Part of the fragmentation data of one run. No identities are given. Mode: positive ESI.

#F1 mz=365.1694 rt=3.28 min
mz: 363.1959, int: 0.90; mz: 327.2359, int: 1.00; mz: 326.2313, int: 0.78; mz: 291.1920, int: 0.94; mz: 252.2076, int: 0.82; mz: 251.1275, int: 0.74; mz: 227.1183, int: 0.54; mz: 125.0566, int: 0.66; mz: 107.0888, int: 0.54; mz: 105.0390, int: 0.52

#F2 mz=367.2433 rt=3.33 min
mz: 365.1938, int: 0.15; mz: 365.1357, int: 1.00; mz: 349.1962, int: 0.06; mz: 309.1685, int: 0.11; mz: 252.1275, int: 0.08; mz: 251.1231, int: 0.20; mz: 234.1255, int: 0.08; mz: 219.1146, int: 0.06; mz: 187.1508, int: 0.06; mz: 141.0961, int: 0.05

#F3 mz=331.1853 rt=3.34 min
mz: 287.1269, int: 0.19; mz: 285.1121, int: 0.16; mz: 277.1785, int: 0.11; mz: 255.1007, int: 0.12; mz: 213.1125, int: 0.12; mz: 189.0894, int: 0.20; mz: 151.0753, int: 0.21; mz: 150.0629, int: 0.20; mz: 149.0599, int: 1.00; mz: 105.0352, int: 0.15

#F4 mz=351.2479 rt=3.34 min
mz: 349.2012, int: 0.46; mz: 335.2243, int: 0.61; mz: 333.2025, int: 0.84; mz: 293.1399, int: 0.54; mz: 253.1508, int: 0.43; mz: 249.0361, int: 0.40; mz: 237.0909, int: 0.40; mz: 235.0974, int: 1.00; mz: 202.0739, int: 0.40; mz: 180.0921, int: 0.39

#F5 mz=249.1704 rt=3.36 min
mz: 247.1273, int: 0.62; mz: 247.0899, int: 1.00; mz: 227.1183, int: 0.48; mz: 204.0917, int: 0.59; mz: 202.0766, int: 0.77; mz: 179.0023, int: 0.59; mz: 176.0789, int: 0.50; mz: 166.0611, int: 0.50; mz: 160.9887, int: 0.57; mz: 160.0491, int: 0.73

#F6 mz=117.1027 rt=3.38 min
mz: 115.0556, int: 0.48; mz: 89.0581, int: 1.00

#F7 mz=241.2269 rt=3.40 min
mz: 239.1271, int: 0.42; mz: 239.0866, int: 0.53; mz: 226.0378, int: 0.42; mz: 207.1439, int: 0.42; mz: 205.1236, int: 0.62; mz: 203.1463, int: 0.41; mz: 201.0416, int: 0.56; mz: 163.0742, int: 1.00; mz: 142.1158, int: 0.42; mz: 123.1205, int: 0.62

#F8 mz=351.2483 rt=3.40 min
mz: 349.1956, int: 1.00; mz: 297.1766, int: 0.28; mz: 295.1714, int: 0.27; mz: 280.1923, int: 0.22; mz: 251.1237, int: 0.35; mz: 213.1137, int: 0.26; mz: 206.0786, int: 0.21; mz: 194.0847, int: 0.22; mz: 177.0550, int: 0.22; mz: 125.0565, int: 0.21

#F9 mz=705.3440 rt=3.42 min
mz: 365.1346, int: 0.16; mz: 344.1074, int: 0.16; mz: 343.1021, int: 0.48; mz: 327.1620, int: 0.12; mz: 199.0589, int: 0.10; mz: 182.0530, int: 0.16; mz: 181.0482, int: 1.00; mz: 153.0547, int: 0.08; mz: 140.0459, int: 0.13; mz: 137.0599, int: 0.10

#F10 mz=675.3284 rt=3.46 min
mz: 365.1336, int: 0.08; mz: 345.1653, int: 0.04; mz: 327.1594, int: 0.13; mz: 314.0961, int: 0.15; mz: 313.0911, int: 0.72; mz: 181.0493, int: 0.08; mz: 169.0496, int: 0.10; mz: 152.0417, int: 0.12; mz: 151.0393, int: 1.00; mz: 137.0583, int: 0.09

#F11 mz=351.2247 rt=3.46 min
mz: 349.2019, int: 0.42; mz: 225.1120, int: 0.48; mz: 192.1007, int: 0.35; mz: 181.1346, int: 1.00; mz: 171.0647, int: 0.50; mz: 170.0553, int: 0.51; mz: 155.0410, int: 0.32; mz: 154.1198, int: 0.27; mz: 139.0412, int: 0.39; mz: 127.0369, int: 0.35

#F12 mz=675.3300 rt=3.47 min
mz: 365.1347, int: 0.12; mz: 337.1064, int: 0.09; mz: 327.1594, int: 0.11; mz: 314.0947, int: 0.16; mz: 313.0918, int: 0.77; mz: 295.0797, int: 0.12; mz: 169.0499, int: 0.11; mz: 152.0409, int: 0.14; mz: 151.0391, int: 1.00; mz: 137.0602, int: 0.16

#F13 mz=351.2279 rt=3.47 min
mz: 349.2013, int: 0.96; mz: 349.1599, int: 1.00; mz: 333.2048, int: 0.45; mz: 253.1081, int: 0.63; mz: 222.1240, int: 0.40; mz: 181.1333, int: 0.99; mz: 171.0639, int: 0.51; mz: 155.0367, int: 0.64; mz: 149.0608, int: 0.40; mz: 139.0398, int: 0.65

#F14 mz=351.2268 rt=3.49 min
mz: 349.2021, int: 0.56; mz: 349.1589, int: 0.46; mz: 349.1239, int: 0.35; mz: 253.1099, int: 0.42; mz: 225.1114, int: 0.45; mz: 181.1336, int: 1.00; mz: 172.0666, int: 0.34; mz: 171.0636, int: 0.44; mz: 154.1260, int: 0.50; mz: 111.0440, int: 0.71

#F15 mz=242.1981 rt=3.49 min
mz: 234.1174, int: 0.33; mz: 223.0941, int: 0.27; mz: 211.0637, int: 0.42; mz: 201.1123, int: 1.00; mz: 129.0549, int: 0.28; mz: 120.0894, int: 0.25; mz: 113.0607, int: 0.27; mz: 111.0464, int: 0.36; mz: 109.0670, int: 0.26; mz: 101.0590, int: 0.25

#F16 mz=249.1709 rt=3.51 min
mz: 227.1125, int: 0.79; mz: 224.1319, int: 0.86; mz: 221.1148, int: 0.90; mz: 206.1646, int: 0.76; mz: 187.1401, int: 0.76; mz: 182.0724, int: 1.00; mz: 175.0765, int: 0.79; mz: 155.1098, int: 0.83; mz: 107.0436, int: 0.86; mz: 99.0424, int: 0.86

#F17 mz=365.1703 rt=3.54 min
mz: 363.2104, int: 0.98; mz: 349.2003, int: 0.71; mz: 347.1774, int: 0.57; mz: 282.1196, int: 0.69; mz: 276.7584, int: 0.59; mz: 195.0955, int: 1.00; mz: 183.1001, int: 0.82; mz: 149.0633, int: 0.55; mz: 113.0629, int: 0.55; mz: 110.1036, int: 0.53

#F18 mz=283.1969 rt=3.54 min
mz: 241.1162, int: 0.05; mz: 225.0900, int: 0.04; mz: 190.1318, int: 0.07; mz: 189.1263, int: 0.20; mz: 147.0829, int: 0.10; mz: 137.0979, int: 0.04; mz: 133.0652, int: 0.07; mz: 121.0611, int: 0.05; mz: 108.0528, int: 0.08; mz: 107.0491, int: 1.00

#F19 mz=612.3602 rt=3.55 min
mz: 433.2167, int: 0.24; mz: 361.1812, int: 0.19; mz: 349.1778, int: 0.24; mz: 308.1747, int: 0.23; mz: 307.1708, int: 0.57; mz: 284.1726, int: 0.23; mz: 283.1700, int: 1.00; mz: 133.0484, int: 0.24; mz: 115.0407, int: 0.21; mz: 107.0501, int: 0.48

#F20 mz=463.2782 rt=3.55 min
mz: 391.1907, int: 0.44; mz: 373.1814, int: 0.21; mz: 349.1795, int: 0.73; mz: 308.1749, int: 0.19; mz: 307.1674, int: 0.97; mz: 285.1465, int: 0.15; mz: 283.1701, int: 0.69; mz: 173.0576, int: 0.24; mz: 119.0861, int: 0.15; mz: 107.0492, int: 1.00

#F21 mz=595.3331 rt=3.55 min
mz: 409.1990, int: 0.25; mz: 361.1841, int: 0.40; mz: 349.1804, int: 0.51; mz: 308.1690, int: 0.27; mz: 307.1689, int: 1.00; mz: 295.1004, int: 0.52; mz: 283.1691, int: 0.66; mz: 133.0668, int: 0.37; mz: 131.0492, int: 0.45; mz: 107.0489, int: 0.51

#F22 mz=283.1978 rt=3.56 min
mz: 281.1751, int: 0.08; mz: 243.2328, int: 0.08; mz: 223.0912, int: 0.08; mz: 189.1267, int: 0.28; mz: 147.0832, int: 0.12; mz: 145.1062, int: 0.08; mz: 133.0660, int: 0.11; mz: 108.0507, int: 0.15; mz: 107.0498, int: 1.00; mz: 105.0323, int: 0.16

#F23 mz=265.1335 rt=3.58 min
mz: 235.0967, int: 0.16; mz: 217.0863, int: 0.52; mz: 206.0906, int: 0.18; mz: 205.0855, int: 1.00; mz: 203.0703, int: 0.26; mz: 190.0610, int: 0.52; mz: 174.0638, int: 0.18; mz: 173.0596, int: 0.63; mz: 145.0636, int: 0.19; mz: 115.0537, int: 0.35

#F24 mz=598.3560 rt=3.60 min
mz: 596.3352, int: 0.07; mz: 501.2798, int: 0.08; mz: 397.2254, int: 0.07; mz: 185.0749, int: 0.10; mz: 184.0730, int: 1.00; mz: 181.0495, int: 0.07; mz: 167.0708, int: 0.07; mz: 125.0000, int: 0.24; mz: 105.0708, int: 0.07; mz: 98.9822, int: 0.09

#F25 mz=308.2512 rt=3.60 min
mz: 291.1908, int: 0.55; mz: 193.1608, int: 0.58; mz: 181.0459, int: 0.55; mz: 143.0965, int: 0.45; mz: 136.0746, int: 0.71; mz: 135.0676, int: 0.43; mz: 123.0710, int: 0.43; mz: 122.0597, int: 1.00; mz: 113.0628, int: 0.43; mz: 94.0665, int: 0.69

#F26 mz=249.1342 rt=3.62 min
mz: 247.0945, int: 0.92; mz: 232.0761, int: 0.94; mz: 187.1345, int: 0.72; mz: 175.0816, int: 0.72; mz: 161.0931, int: 1.00; mz: 143.0856, int: 0.67; mz: 125.1345, int: 0.86; mz: 111.0863, int: 0.97; mz: 109.0753, int: 0.67; mz: 93.0702, int: 0.72

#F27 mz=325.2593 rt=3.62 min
mz: 323.1805, int: 0.15; mz: 323.1463, int: 0.11; mz: 319.1241, int: 0.08; mz: 308.1522, int: 0.09; mz: 256.0728, int: 0.08; mz: 234.1697, int: 0.14; mz: 233.1638, int: 1.00; mz: 175.1093, int: 0.09; mz: 116.0721, int: 0.08; mz: 91.0549, int: 0.30

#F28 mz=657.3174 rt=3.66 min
mz: 363.1559, int: 0.08; mz: 344.1026, int: 0.09; mz: 343.1042, int: 0.47; mz: 339.1571, int: 0.09; mz: 321.1443, int: 0.10; mz: 297.1472, int: 0.11; mz: 199.0625, int: 0.18; mz: 181.0497, int: 1.00; mz: 133.0641, int: 0.12; mz: 107.0493, int: 0.08

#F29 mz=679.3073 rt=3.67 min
mz: 366.1386, int: 0.21; mz: 365.1997, int: 0.13; mz: 365.1366, int: 1.00; mz: 338.1108, int: 0.13; mz: 337.2009, int: 0.17; mz: 337.1683, int: 0.13; mz: 337.1020, int: 0.64; mz: 183.0795, int: 0.13; mz: 169.0993, int: 0.13; mz: 107.0888, int: 0.17

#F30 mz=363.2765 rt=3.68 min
mz: 351.7280, int: 0.57; mz: 345.2277, int: 0.85; mz: 249.1834, int: 0.50; mz: 217.1425, int: 0.67; mz: 164.0826, int: 0.98; mz: 163.0732, int: 1.00; mz: 155.1047, int: 0.50; mz: 143.1083, int: 0.72; mz: 125.0954, int: 0.70; mz: 105.0324, int: 0.65

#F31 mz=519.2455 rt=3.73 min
mz: 517.2740, int: 1.00; mz: 498.4701, int: 0.80; mz: 439.1910, int: 0.94; mz: 348.2390, int: 0.77; mz: 342.2135, int: 0.91; mz: 321.1803, int: 0.74; mz: 293.1288, int: 0.80; mz: 287.1713, int: 0.74; mz: 204.1366, int: 0.77; mz: 105.0309, int: 0.71

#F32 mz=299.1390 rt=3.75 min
mz: 297.1504, int: 0.79; mz: 280.1380, int: 0.43; mz: 279.1403, int: 1.00; mz: 261.1213, int: 0.57; mz: 257.2474, int: 0.47; mz: 237.0919, int: 0.50; mz: 233.1022, int: 0.48; mz: 223.0761, int: 0.54; mz: 211.0589, int: 0.48; mz: 165.0701, int: 0.46

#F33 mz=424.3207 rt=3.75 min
mz: 421.2581, int: 1.00; mz: 351.2136, int: 0.44; mz: 326.1237, int: 0.45; mz: 272.1762, int: 0.45; mz: 265.1411, int: 0.55; mz: 232.1045, int: 0.44; mz: 205.1264, int: 0.47; mz: 197.0154, int: 0.48; mz: 110.0723, int: 0.60; mz: 107.0867, int: 0.68

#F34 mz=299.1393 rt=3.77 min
mz: 297.1498, int: 1.00; mz: 289.7278, int: 0.22; mz: 280.1432, int: 0.31; mz: 279.1367, int: 0.74; mz: 263.1638, int: 0.18; mz: 257.2460, int: 0.39; mz: 245.1422, int: 0.17; mz: 238.0956, int: 0.21; mz: 237.0949, int: 0.35; mz: 107.0888, int: 0.21

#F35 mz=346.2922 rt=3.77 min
mz: 312.2263, int: 0.21; mz: 311.2232, int: 1.00; mz: 294.2124, int: 0.17; mz: 293.2093, int: 0.42; mz: 275.1972, int: 0.18; mz: 249.1835, int: 0.11; mz: 211.1677, int: 0.34; mz: 193.1606, int: 0.14; mz: 163.0743, int: 0.15; mz: 119.0846, int: 0.11

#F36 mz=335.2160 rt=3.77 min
mz: 333.1664, int: 0.67; mz: 219.1469, int: 0.78; mz: 214.1251, int: 0.55; mz: 189.1582, int: 0.59; mz: 152.1155, int: 0.53; mz: 150.0647, int: 1.00; mz: 149.0630, int: 0.86; mz: 143.9540, int: 0.61; mz: 130.0620, int: 0.61; mz: 105.0289, int: 0.98

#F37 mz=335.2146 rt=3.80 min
mz: 333.1680, int: 0.71; mz: 333.0909, int: 1.00; mz: 278.1130, int: 0.42; mz: 235.1194, int: 0.46; mz: 221.0852, int: 0.44; mz: 217.1560, int: 0.42; mz: 167.0674, int: 0.42; mz: 150.0640, int: 0.90; mz: 149.0565, int: 0.86; mz: 105.0342, int: 0.46

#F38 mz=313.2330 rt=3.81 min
mz: 296.1923, int: 0.17; mz: 295.1905, int: 0.23; mz: 293.2076, int: 0.22; mz: 211.1663, int: 0.15; mz: 209.1174, int: 0.30; mz: 165.1259, int: 0.15; mz: 150.0598, int: 0.14; mz: 149.0597, int: 1.00; mz: 127.1086, int: 0.15; mz: 105.0336, int: 0.20

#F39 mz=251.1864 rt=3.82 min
mz: 249.1441, int: 1.00; mz: 244.1184, int: 0.68; mz: 240.1119, int: 0.66; mz: 231.1146, int: 0.61; mz: 209.0639, int: 0.68; mz: 205.1132, int: 0.68; mz: 198.0857, int: 0.59; mz: 185.0486, int: 0.56; mz: 175.1499, int: 0.63; mz: 173.0956, int: 0.56

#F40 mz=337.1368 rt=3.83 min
mz: 335.1829, int: 1.00; mz: 335.1404, int: 0.24; mz: 303.1602, int: 0.23; mz: 267.0322, int: 0.89; mz: 266.0247, int: 0.25; mz: 242.1359, int: 0.18; mz: 231.0999, int: 0.17; mz: 190.0945, int: 0.17; mz: 159.0143, int: 0.18; mz: 105.0323, int: 0.20

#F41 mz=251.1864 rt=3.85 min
mz: 249.1461, int: 1.00; mz: 236.1646, int: 0.32; mz: 233.1481, int: 0.80; mz: 205.1665, int: 0.32; mz: 204.0921, int: 0.33; mz: 194.2262, int: 0.36; mz: 137.0957, int: 0.32; mz: 119.0905, int: 0.29; mz: 105.0316, int: 0.62; mz: 99.0819, int: 0.34

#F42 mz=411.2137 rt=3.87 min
mz: 409.2454, int: 0.08; mz: 391.2091, int: 0.09; mz: 374.2253, int: 0.08; mz: 373.2319, int: 0.14; mz: 351.1392, int: 0.17; mz: 303.1259, int: 0.07; mz: 249.1617, int: 0.10; mz: 218.0890, int: 0.29; mz: 217.0831, int: 1.00; mz: 107.0889, int: 0.09

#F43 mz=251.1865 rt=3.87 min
mz: 249.2056, int: 0.24; mz: 249.1463, int: 1.00; mz: 249.1146, int: 0.35; mz: 237.1390, int: 0.24; mz: 233.1965, int: 0.24; mz: 225.1063, int: 0.24; mz: 220.0870, int: 0.25; mz: 160.9838, int: 0.23; mz: 150.0554, int: 0.23; mz: 145.0189, int: 0.23

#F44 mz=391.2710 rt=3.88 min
mz: 389.1914, int: 0.15; mz: 373.2244, int: 1.00; mz: 355.2109, int: 0.22; mz: 316.7383, int: 0.12; mz: 245.1368, int: 0.31; mz: 217.1388, int: 0.26; mz: 213.1091, int: 0.20; mz: 203.1266, int: 0.13; mz: 177.0896, int: 0.15; mz: 157.0872, int: 0.12

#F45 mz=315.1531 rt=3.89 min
mz: 245.0920, int: 0.10; mz: 245.0703, int: 0.10; mz: 240.0906, int: 0.10; mz: 219.0735, int: 0.09; mz: 150.0625, int: 0.10; mz: 149.0594, int: 1.00; mz: 143.0681, int: 0.12; mz: 139.1122, int: 0.09; mz: 121.1017, int: 0.15; mz: 105.0339, int: 0.41

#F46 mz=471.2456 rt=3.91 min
mz: 437.2624, int: 0.12; mz: 310.1526, int: 0.28; mz: 309.1492, int: 0.76; mz: 262.1133, int: 0.20; mz: 261.1100, int: 1.00; mz: 249.1388, int: 0.15; mz: 234.0767, int: 0.12; mz: 233.0785, int: 0.34; mz: 162.0663, int: 0.13; mz: 147.0456, int: 0.16

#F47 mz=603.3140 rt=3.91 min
mz: 545.3127, int: 0.07; mz: 441.1143, int: 0.06; mz: 366.1402, int: 0.31; mz: 365.1366, int: 1.00; mz: 348.7069, int: 0.06; mz: 329.1255, int: 0.06; mz: 261.1093, int: 0.29; mz: 251.1554, int: 0.06; mz: 229.0794, int: 0.06; mz: 141.0914, int: 0.06

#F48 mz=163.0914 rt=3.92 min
mz: 159.9988, int: 0.06; mz: 156.9751, int: 0.07; mz: 146.9949, int: 0.07; mz: 143.0157, int: 0.06; mz: 117.0424, int: 0.08; mz: 106.0372, int: 0.13; mz: 105.0338, int: 1.00; mz: 104.8680, int: 0.06; mz: 96.9637, int: 0.06; mz: 88.0508, int: 0.06

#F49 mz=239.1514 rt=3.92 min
mz: 237.1206, int: 0.05; mz: 221.1236, int: 0.05; mz: 220.0693, int: 0.05; mz: 207.0819, int: 0.05; mz: 190.0946, int: 0.06; mz: 179.1328, int: 0.05; mz: 164.0762, int: 0.16; mz: 163.0753, int: 1.00; mz: 133.1481, int: 0.05; mz: 105.0340, int: 0.70

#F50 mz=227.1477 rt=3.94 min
mz: 225.1441, int: 0.28; mz: 207.1420, int: 0.22; mz: 189.1282, int: 0.23; mz: 181.9565, int: 0.19; mz: 163.1098, int: 0.25; mz: 149.0937, int: 0.27; mz: 149.0593, int: 1.00; mz: 147.1179, int: 0.26; mz: 138.0635, int: 0.22; mz: 105.0359, int: 0.33

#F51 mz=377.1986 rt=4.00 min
mz: 295.0838, int: 0.08; mz: 277.0746, int: 0.06; mz: 259.1031, int: 0.05; mz: 258.1008, int: 1.00; mz: 197.0124, int: 0.08; mz: 178.9987, int: 0.04; mz: 173.0467, int: 0.03; mz: 160.9921, int: 0.05; mz: 105.0333, int: 0.07

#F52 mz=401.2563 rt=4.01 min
mz: 383.1992, int: 0.48; mz: 238.0973, int: 0.72; mz: 231.0557, int: 0.59; mz: 227.1320, int: 0.90; mz: 213.1105, int: 0.72; mz: 189.1122, int: 0.54; mz: 175.0966, int: 0.62; mz: 171.1008, int: 1.00; mz: 157.0842, int: 0.72; mz: 111.0779, int: 0.94

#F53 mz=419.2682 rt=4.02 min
mz: 402.2206, int: 0.19; mz: 401.2155, int: 0.81; mz: 383.2055, int: 0.35; mz: 261.1081, int: 0.15; mz: 246.1432, int: 0.22; mz: 245.1392, int: 1.00; mz: 231.1225, int: 0.93; mz: 227.1278, int: 0.45; mz: 213.1118, int: 0.35; mz: 157.0878, int: 0.21

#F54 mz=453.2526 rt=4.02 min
mz: 451.2664, int: 0.26; mz: 435.2151, int: 0.13; mz: 434.2101, int: 0.51; mz: 433.2051, int: 1.00; mz: 265.1034, int: 0.07; mz: 262.1196, int: 0.07; mz: 261.1112, int: 0.11; mz: 236.0852, int: 0.09; mz: 155.0718, int: 0.09; mz: 113.0577, int: 0.08

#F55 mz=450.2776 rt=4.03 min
mz: 435.2113, int: 0.04; mz: 434.2100, int: 0.26; mz: 433.2069, int: 1.00; mz: 236.0806, int: 0.04; mz: 155.0710, int: 0.13; mz: 111.0437, int: 0.06

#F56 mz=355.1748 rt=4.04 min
mz: 291.0709, int: 0.05; mz: 273.0644, int: 0.07; mz: 258.1003, int: 0.12; mz: 255.0509, int: 0.06; mz: 237.0788, int: 0.10; mz: 236.0805, int: 1.00; mz: 214.0866, int: 0.05; mz: 173.0832, int: 0.07; mz: 155.0700, int: 0.06; mz: 145.0161, int: 0.05

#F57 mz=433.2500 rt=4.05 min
mz: 390.1854, int: 0.11; mz: 389.1805, int: 0.35; mz: 345.1540, int: 0.08; mz: 227.1286, int: 0.10; mz: 217.1064, int: 0.34; mz: 173.0807, int: 0.19; mz: 156.0776, int: 0.09; mz: 155.0698, int: 1.00; mz: 127.0757, int: 0.11; mz: 111.0453, int: 0.27

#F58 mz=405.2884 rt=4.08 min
mz: 388.2375, int: 0.14; mz: 387.2376, int: 1.00; mz: 370.2211, int: 0.08; mz: 369.2270, int: 0.19; mz: 246.1396, int: 0.12; mz: 245.1377, int: 0.70; mz: 227.1288, int: 0.25; mz: 217.1429, int: 0.44; mz: 189.1119, int: 0.15; mz: 171.1015, int: 0.18

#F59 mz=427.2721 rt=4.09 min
mz: 393.2801, int: 0.81; mz: 334.7292, int: 0.84; mz: 333.2503, int: 1.00; mz: 272.1696, int: 0.81; mz: 205.1236, int: 0.78; mz: 181.1234, int: 0.84; mz: 139.0459, int: 0.81; mz: 137.0661, int: 0.81; mz: 135.0836, int: 0.78; mz: 95.0835, int: 0.78

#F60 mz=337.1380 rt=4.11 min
mz: 335.2215, int: 0.83; mz: 335.1848, int: 1.00; mz: 317.2077, int: 0.61; mz: 231.0728, int: 0.71; mz: 225.1808, int: 0.76; mz: 223.1030, int: 0.76; mz: 183.1091, int: 0.73; mz: 169.1242, int: 0.61; mz: 141.0914, int: 0.68; mz: 105.0350, int: 0.63

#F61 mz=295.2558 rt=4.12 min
mz: 278.2183, int: 0.18; mz: 277.2167, int: 1.00; mz: 249.2212, int: 0.15; mz: 241.1951, int: 0.21; mz: 207.1371, int: 0.17; mz: 165.1223, int: 0.15; mz: 163.1072, int: 0.15; mz: 151.1107, int: 0.21; mz: 121.0984, int: 0.16; mz: 107.0854, int: 0.23

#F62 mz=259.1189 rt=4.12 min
mz: 257.0920, int: 0.46; mz: 229.1154, int: 0.54; mz: 211.0897, int: 0.43; mz: 172.0587, int: 0.43; mz: 164.0752, int: 1.00; mz: 163.0746, int: 1.00; mz: 144.0901, int: 0.43; mz: 120.9791, int: 0.57; mz: 120.0667, int: 0.43; mz: 107.0353, int: 0.41

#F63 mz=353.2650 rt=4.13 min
mz: 351.2147, int: 1.00; mz: 351.1686, int: 0.17; mz: 335.2789, int: 0.20; mz: 282.1629, int: 0.17; mz: 269.2418, int: 0.19; mz: 205.1211, int: 0.17; mz: 159.1197, int: 0.18; mz: 151.0434, int: 0.19; mz: 125.0989, int: 0.17; mz: 95.0478, int: 0.19

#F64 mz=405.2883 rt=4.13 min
mz: 388.2426, int: 0.31; mz: 387.2389, int: 1.00; mz: 369.2235, int: 0.25; mz: 246.1380, int: 0.06; mz: 245.1382, int: 0.27; mz: 227.1277, int: 0.23; mz: 217.1444, int: 0.20; mz: 189.1079, int: 0.13; mz: 171.1026, int: 0.13; mz: 125.0955, int: 0.15

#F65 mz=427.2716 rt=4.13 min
mz: 425.2112, int: 1.00; mz: 395.2801, int: 0.31; mz: 393.2574, int: 0.43; mz: 386.1248, int: 0.25; mz: 287.1310, int: 0.24; mz: 262.1177, int: 0.28; mz: 261.1086, int: 0.33; mz: 241.1546, int: 0.41; mz: 181.1167, int: 0.24; mz: 181.0860, int: 0.26

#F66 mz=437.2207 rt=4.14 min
mz: 435.2664, int: 1.00; mz: 429.2020, int: 0.20; mz: 377.1570, int: 0.33; mz: 277.2194, int: 0.22; mz: 271.1177, int: 0.22; mz: 269.1601, int: 0.26; mz: 268.1173, int: 0.24; mz: 242.0817, int: 0.24; mz: 205.9759, int: 0.20; mz: 167.0952, int: 0.22

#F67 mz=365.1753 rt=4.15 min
mz: 363.2413, int: 0.97; mz: 363.2138, int: 0.97; mz: 323.0837, int: 0.85; mz: 292.2036, int: 0.79; mz: 284.1438, int: 0.85; mz: 249.1457, int: 1.00; mz: 247.1274, int: 0.79; mz: 139.1121, int: 0.79; mz: 99.0779, int: 0.76; mz: 95.0874, int: 0.76

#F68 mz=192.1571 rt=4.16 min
mz: 190.0753, int: 0.09; mz: 183.0848, int: 0.09; mz: 119.0494, int: 1.00; mz: 118.0663, int: 0.09; mz: 107.0867, int: 0.09; mz: 105.0736, int: 0.09; mz: 105.0331, int: 0.27; mz: 100.0779, int: 0.09; mz: 91.0518, int: 0.15; mz: 89.0405, int: 0.09

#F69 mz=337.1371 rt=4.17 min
mz: 335.2238, int: 1.00; mz: 335.1758, int: 0.67; mz: 331.1628, int: 0.52; mz: 322.1288, int: 0.43; mz: 283.2091, int: 0.43; mz: 256.1172, int: 0.41; mz: 216.0992, int: 0.43; mz: 195.0610, int: 0.46; mz: 177.0920, int: 0.61; mz: 121.0994, int: 0.61

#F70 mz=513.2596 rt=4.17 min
mz: 511.2511, int: 0.15; mz: 458.2571, int: 0.10; mz: 276.0916, int: 0.18; mz: 275.0886, int: 1.00; mz: 274.9155, int: 0.11; mz: 263.1183, int: 0.10; mz: 262.1155, int: 0.21; mz: 261.1081, int: 0.95; mz: 233.1447, int: 0.09; mz: 179.1326, int: 0.09

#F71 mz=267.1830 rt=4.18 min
mz: 249.1842, int: 0.53; mz: 249.1472, int: 0.45; mz: 217.0972, int: 0.47; mz: 209.1197, int: 1.00; mz: 181.1181, int: 0.39; mz: 155.0528, int: 0.39; mz: 149.0584, int: 0.68; mz: 133.1045, int: 0.40; mz: 125.0944, int: 0.68; mz: 115.0525, int: 0.42

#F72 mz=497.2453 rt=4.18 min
mz: 494.3238, int: 0.05; mz: 462.3226, int: 0.04; mz: 461.3221, int: 0.06; mz: 322.0968, int: 0.04; mz: 262.1139, int: 0.20; mz: 261.1094, int: 1.00; mz: 259.0927, int: 0.06; mz: 257.8194, int: 0.05; mz: 253.1476, int: 0.05; mz: 133.1029, int: 0.07

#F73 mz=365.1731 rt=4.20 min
mz: 363.2182, int: 0.93; mz: 363.1771, int: 1.00; mz: 331.2226, int: 0.59; mz: 324.0948, int: 0.59; mz: 323.0848, int: 0.63; mz: 286.1750, int: 0.61; mz: 258.1037, int: 0.63; mz: 256.8211, int: 0.83; mz: 199.1338, int: 0.88; mz: 129.0504, int: 0.59

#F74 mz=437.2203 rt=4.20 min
mz: 435.2691, int: 0.40; mz: 435.1613, int: 0.24; mz: 378.1588, int: 0.31; mz: 377.1565, int: 1.00; mz: 317.1322, int: 0.26; mz: 295.1534, int: 0.17; mz: 235.1323, int: 0.43; mz: 175.1159, int: 0.18; mz: 142.0790, int: 0.22; mz: 105.0693, int: 0.23

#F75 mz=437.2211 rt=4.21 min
mz: 435.2693, int: 0.50; mz: 398.2286, int: 0.11; mz: 379.1640, int: 0.12; mz: 377.1555, int: 1.00; mz: 317.1370, int: 0.38; mz: 236.1378, int: 0.11; mz: 235.1330, int: 0.43; mz: 235.0929, int: 0.12; mz: 208.0702, int: 0.11; mz: 142.0782, int: 0.11

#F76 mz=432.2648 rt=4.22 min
mz: 415.2352, int: 0.46; mz: 397.2195, int: 0.16; mz: 295.1532, int: 0.61; mz: 246.1379, int: 0.15; mz: 245.1401, int: 0.63; mz: 236.1380, int: 0.12; mz: 235.1329, int: 1.00; mz: 228.1434, int: 0.12; mz: 227.1285, int: 0.33; mz: 105.0718, int: 0.11

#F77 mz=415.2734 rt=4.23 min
mz: 397.2229, int: 0.34; mz: 259.0982, int: 0.08; mz: 228.1278, int: 0.10; mz: 227.1277, int: 1.00; mz: 189.1115, int: 0.36; mz: 171.1025, int: 0.79; mz: 153.0917, int: 0.20; mz: 125.0976, int: 0.35; mz: 107.0855, int: 0.12; mz: 97.1015, int: 0.16

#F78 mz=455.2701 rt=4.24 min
mz: 417.2402, int: 0.24; mz: 267.1182, int: 0.22; mz: 261.1105, int: 0.19; mz: 239.1240, int: 1.00; mz: 227.1314, int: 0.20; mz: 223.1326, int: 0.18; mz: 212.0806, int: 0.16; mz: 211.0921, int: 0.21; mz: 193.0732, int: 0.29; mz: 127.0994, int: 0.16

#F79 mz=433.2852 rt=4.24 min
mz: 416.2381, int: 0.10; mz: 415.2322, int: 0.44; mz: 397.2234, int: 0.21; mz: 246.1406, int: 0.13; mz: 245.1386, int: 1.00; mz: 228.1295, int: 0.10; mz: 227.1275, int: 0.53; mz: 171.1005, int: 0.09; mz: 125.0966, int: 0.07; mz: 107.0860, int: 0.07

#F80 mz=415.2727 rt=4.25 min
mz: 412.2575, int: 0.53; mz: 399.2532, int: 0.44; mz: 397.2240, int: 0.53; mz: 299.1337, int: 0.46; mz: 261.1130, int: 0.68; mz: 235.1333, int: 0.51; mz: 227.1253, int: 1.00; mz: 189.1140, int: 0.75; mz: 153.0280, int: 0.46; mz: 133.0999, int: 0.75

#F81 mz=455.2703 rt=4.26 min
mz: 453.2787, int: 1.00; mz: 453.2456, int: 0.70; mz: 296.1117, int: 0.52; mz: 283.1490, int: 0.56; mz: 269.1407, int: 0.48; mz: 245.0764, int: 0.46; mz: 239.1250, int: 0.78; mz: 227.1183, int: 0.50; mz: 212.1281, int: 0.50; mz: 151.0385, int: 0.50

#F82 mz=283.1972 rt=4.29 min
mz: 189.1268, int: 0.24; mz: 147.0797, int: 0.07; mz: 133.0650, int: 0.07; mz: 121.0636, int: 0.04; mz: 108.0522, int: 0.08; mz: 107.0496, int: 1.00

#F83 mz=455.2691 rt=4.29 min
mz: 453.2984, int: 0.42; mz: 452.2672, int: 0.34; mz: 417.2413, int: 0.37; mz: 401.1716, int: 0.31; mz: 383.1676, int: 0.35; mz: 263.1239, int: 0.31; mz: 261.1081, int: 1.00; mz: 253.1414, int: 0.49; mz: 237.1513, int: 0.63; mz: 131.0844, int: 0.35

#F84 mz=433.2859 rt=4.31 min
mz: 417.2472, int: 0.06; mz: 416.2325, int: 0.23; mz: 415.2316, int: 1.00; mz: 398.2262, int: 0.09; mz: 397.2205, int: 0.40; mz: 245.1391, int: 0.66; mz: 228.1318, int: 0.13; mz: 227.1281, int: 0.89; mz: 171.1003, int: 0.12; mz: 125.0971, int: 0.08

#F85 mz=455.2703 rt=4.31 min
mz: 453.1581, int: 0.73; mz: 437.2544, int: 0.73; mz: 309.1162, int: 0.58; mz: 295.0486, int: 0.56; mz: 294.1272, int: 0.56; mz: 287.1476, int: 0.64; mz: 261.1100, int: 1.00; mz: 247.0600, int: 0.60; mz: 185.1146, int: 0.62; mz: 141.1103, int: 0.56

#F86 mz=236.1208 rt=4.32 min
mz: 234.0766, int: 0.11; mz: 221.1087, int: 0.08; mz: 219.0940, int: 0.10; mz: 163.0755, int: 1.00; mz: 127.0053, int: 0.06; mz: 123.1164, int: 0.09; mz: 117.0924, int: 0.17; mz: 115.0789, int: 0.06; mz: 105.0336, int: 0.36; mz: 93.0587, int: 0.05

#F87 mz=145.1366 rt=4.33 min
mz: 127.1139, int: 0.14; mz: 118.1009, int: 0.11; mz: 117.0917, int: 0.46; mz: 116.0892, int: 0.11; mz: 115.0756, int: 0.20; mz: 110.1035, int: 0.20; mz: 109.0999, int: 0.27; mz: 104.0779, int: 0.11; mz: 103.0757, int: 1.00; mz: 99.0799, int: 0.24

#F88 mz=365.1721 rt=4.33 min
mz: 363.2060, int: 1.00; mz: 345.1955, int: 0.58; mz: 327.1836, int: 0.37; mz: 323.0790, int: 0.34; mz: 312.1511, int: 0.29; mz: 287.1884, int: 0.29; mz: 261.1215, int: 0.30; mz: 243.0942, int: 0.42; mz: 201.0782, int: 0.39; mz: 113.0184, int: 0.28

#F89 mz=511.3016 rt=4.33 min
mz: 489.3117, int: 0.34; mz: 364.2086, int: 0.28; mz: 363.2063, int: 1.00; mz: 346.1969, int: 0.22; mz: 345.1949, int: 0.49; mz: 327.1828, int: 0.93; mz: 237.1041, int: 0.62; mz: 219.0909, int: 0.44; mz: 201.0792, int: 0.56; mz: 183.0691, int: 0.29

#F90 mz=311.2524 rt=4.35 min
mz: 294.2179, int: 0.16; mz: 293.2121, int: 1.00; mz: 291.1941, int: 0.16; mz: 275.2021, int: 0.17; mz: 274.1875, int: 0.15; mz: 201.0842, int: 0.12; mz: 171.1068, int: 0.14; mz: 145.0998, int: 0.13; mz: 110.9810, int: 0.14; mz: 107.0480, int: 0.23

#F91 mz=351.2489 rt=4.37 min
mz: 349.2011, int: 1.00; mz: 333.1995, int: 0.29; mz: 331.2200, int: 0.36; mz: 245.1105, int: 0.22; mz: 244.0813, int: 0.21; mz: 243.1316, int: 0.23; mz: 234.1690, int: 0.28; mz: 195.1398, int: 0.22; mz: 141.0961, int: 0.36; mz: 137.0909, int: 0.23

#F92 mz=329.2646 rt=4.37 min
mz: 311.2208, int: 0.32; mz: 294.2157, int: 0.25; mz: 293.2099, int: 1.00; mz: 275.1980, int: 0.20; mz: 195.1352, int: 0.17; mz: 157.1225, int: 0.28; mz: 155.1070, int: 0.37; mz: 149.0600, int: 0.51; mz: 139.1098, int: 0.23; mz: 105.0338, int: 0.26

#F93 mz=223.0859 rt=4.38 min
mz: 223.0895, int: 0.09; mz: 209.0155, int: 0.30; mz: 208.0332, int: 0.14; mz: 207.1525, int: 0.12; mz: 207.0333, int: 1.00; mz: 202.1014, int: 0.10; mz: 191.0009, int: 0.25; mz: 169.0383, int: 0.12; mz: 135.0786, int: 0.09; mz: 101.9544, int: 0.08

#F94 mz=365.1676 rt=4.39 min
mz: 363.2162, int: 1.00; mz: 349.2530, int: 0.86; mz: 349.2105, int: 0.72; mz: 223.1595, int: 0.62; mz: 207.1335, int: 0.66; mz: 203.0984, int: 0.52; mz: 192.1012, int: 0.52; mz: 155.0702, int: 0.56; mz: 105.0350, int: 0.76; mz: 92.9648, int: 0.58

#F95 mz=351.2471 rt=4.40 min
mz: 349.1983, int: 0.97; mz: 343.6977, int: 0.74; mz: 291.1519, int: 0.79; mz: 252.1301, int: 1.00; mz: 220.1106, int: 0.85; mz: 208.0416, int: 0.76; mz: 155.1445, int: 0.74; mz: 102.0930, int: 0.82; mz: 93.0702, int: 0.71; mz: 91.0575, int: 0.71

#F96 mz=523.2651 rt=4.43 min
mz: 521.6852, int: 0.63; mz: 521.3298, int: 1.00; mz: 483.2201, int: 0.68; mz: 463.2018, int: 0.78; mz: 297.1664, int: 0.66; mz: 282.1696, int: 0.63; mz: 277.1819, int: 0.71; mz: 133.0724, int: 0.68; mz: 132.0925, int: 0.71; mz: 127.0837, int: 0.66

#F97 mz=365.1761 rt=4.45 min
mz: 363.2200, int: 0.98; mz: 349.2081, int: 0.71; mz: 347.1832, int: 0.67; mz: 303.1534, int: 0.65; mz: 294.6900, int: 0.54; mz: 274.1842, int: 0.54; mz: 249.1081, int: 0.54; mz: 243.0936, int: 0.98; mz: 207.1019, int: 1.00; mz: 201.0942, int: 0.71

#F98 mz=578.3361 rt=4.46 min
mz: 501.2423, int: 0.21; mz: 442.2097, int: 0.49; mz: 441.2119, int: 0.41; mz: 338.1122, int: 0.26; mz: 337.1045, int: 1.00; mz: 262.1096, int: 0.28; mz: 261.1488, int: 0.38; mz: 261.1084, int: 0.48; mz: 201.1236, int: 0.22; mz: 143.0883, int: 0.29

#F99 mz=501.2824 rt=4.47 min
mz: 501.2857, int: 0.10; mz: 483.2902, int: 0.10; mz: 315.1831, int: 0.09; mz: 263.1145, int: 0.09; mz: 262.1090, int: 0.20; mz: 261.1093, int: 1.00; mz: 233.0837, int: 0.10; mz: 213.0587, int: 0.07; mz: 201.1297, int: 0.09; mz: 187.1291, int: 0.09

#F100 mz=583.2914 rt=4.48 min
mz: 581.3579, int: 0.54; mz: 581.1955, int: 0.29; mz: 580.3452, int: 0.38; mz: 523.2127, int: 1.00; mz: 420.1919, int: 0.31; mz: 413.2795, int: 0.35; mz: 393.2280, int: 0.40; mz: 380.2113, int: 0.46; mz: 340.7478, int: 0.30; mz: 261.1133, int: 0.36

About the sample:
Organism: Homo sapiens
Mass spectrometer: maXis
Study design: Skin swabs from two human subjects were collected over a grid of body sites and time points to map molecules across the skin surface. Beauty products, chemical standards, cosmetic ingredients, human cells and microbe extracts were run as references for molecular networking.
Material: skin swab
Data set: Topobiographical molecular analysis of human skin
